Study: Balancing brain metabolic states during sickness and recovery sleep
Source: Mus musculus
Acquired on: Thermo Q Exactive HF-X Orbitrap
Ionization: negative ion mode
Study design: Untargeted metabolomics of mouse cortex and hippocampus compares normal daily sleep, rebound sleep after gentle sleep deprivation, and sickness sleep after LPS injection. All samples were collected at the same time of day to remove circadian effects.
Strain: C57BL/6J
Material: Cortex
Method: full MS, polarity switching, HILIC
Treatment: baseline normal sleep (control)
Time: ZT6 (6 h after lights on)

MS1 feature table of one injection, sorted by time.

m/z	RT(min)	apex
160.061	9.29	2.2e6
174.711	9.29	1.3e6
173.374	9.29	1.3e6
134.048	9.29	8.9e5
133.061	9.29	8.6e5
397.114	9.29	4.3e5
318.012	9.29	3.3e5
143.108	9.31	3.4e6
177.048	9.31	8.8e5
196.022	9.31	6.3e5
140.012	9.31	5.5e5
71.014	9.31	5.4e5
152.996	9.31	4.9e5
556.164	9.31	3.8e5
84.045	9.31	3.4e5
116.071	9.31	3.3e5
113.061	9.31	3.0e5
215.052	9.33	2.4e6
389.096	9.33	1.4e6
86.517	9.33	1.2e6
216.053	9.33	6.8e5
429.104	9.33	6.7e5
357.106	9.33	3.3e5
214.023	9.33	2.9e5
343.091	9.33	2.8e5
349.089	9.35	4.0e6
74.025	9.35	1.3e6
96.993	9.35	4.3e5
130.038	9.35	3.9e5
532.155	9.35	3.8e5
130.063	9.35	3.4e5
137.040	9.37	4.4e6
174.053	9.37	1.5e6
108.042	9.37	8.5e5
411.078	9.37	7.8e5
320.987	9.37	6.6e5
425.136	9.37	4.5e5
116.007	9.37	2.9e5
273.038	9.39	1.2e6
174.028	9.39	9.0e5
161.045	9.39	7.4e5
273.966	9.39	7.2e5
89.044	9.39	6.2e5
318.022	9.39	3.5e5
133.027	9.39	2.8e5
557.080	9.39	2.8e5
225.099	9.41	2.6e6
371.070	9.41	1.9e6
205.960	9.41	4.5e5
166.029	9.41	3.0e5
80.975	9.42	4.4e6
174.023	9.42	2.9e6
173.998	9.42	5.7e5
386.062	9.42	4.9e5
101.061	9.44	4.5e6
329.060	9.44	5.3e5
368.036	9.44	4.3e5
131.035	9.44	3.1e5
382.100	9.44	3.0e5
154.012	9.46	2.9e5
87.045	9.48	3.4e6
346.054	9.48	2.3e6
304.044	9.48	5.4e5
103.004	9.48	3.7e5
93.034	9.50	4.3e6
101.061	9.50	4.2e6
117.019	9.50	3.6e6
78.959	9.50	2.8e6
343.020	9.50	2.6e6
146.046	9.50	1.5e6
121.029	9.52	4.3e6
219.175	9.52	3.4e6
88.040	9.52	2.1e6
248.984	9.52	1.9e6
300.049	9.52	1.2e6
116.928	9.52	8.6e5
212.962	9.52	6.9e5
252.988	9.52	5.7e5
270.932	9.52	5.5e5
402.986	9.52	5.0e5
191.020	9.52	4.6e5
326.961	9.52	4.6e5
192.988	9.52	2.8e5
495.042	9.54	3.2e6
135.030	9.54	2.6e6
129.092	9.54	2.5e6
174.088	9.54	8.2e5
96.977	9.54	5.0e5
170.997	9.54	4.4e5
312.955	9.54	4.1e5
103.999	9.54	4.1e5
555.009	9.54	4.0e5
401.025	9.54	3.2e5
96.970	9.56	2.7e6
274.104	9.56	2.6e6
131.082	9.56	5.8e5
280.023	9.56	3.1e5
73.029	9.57	2.5e6
428.026	9.57	1.8e6
647.065	9.57	1.7e6
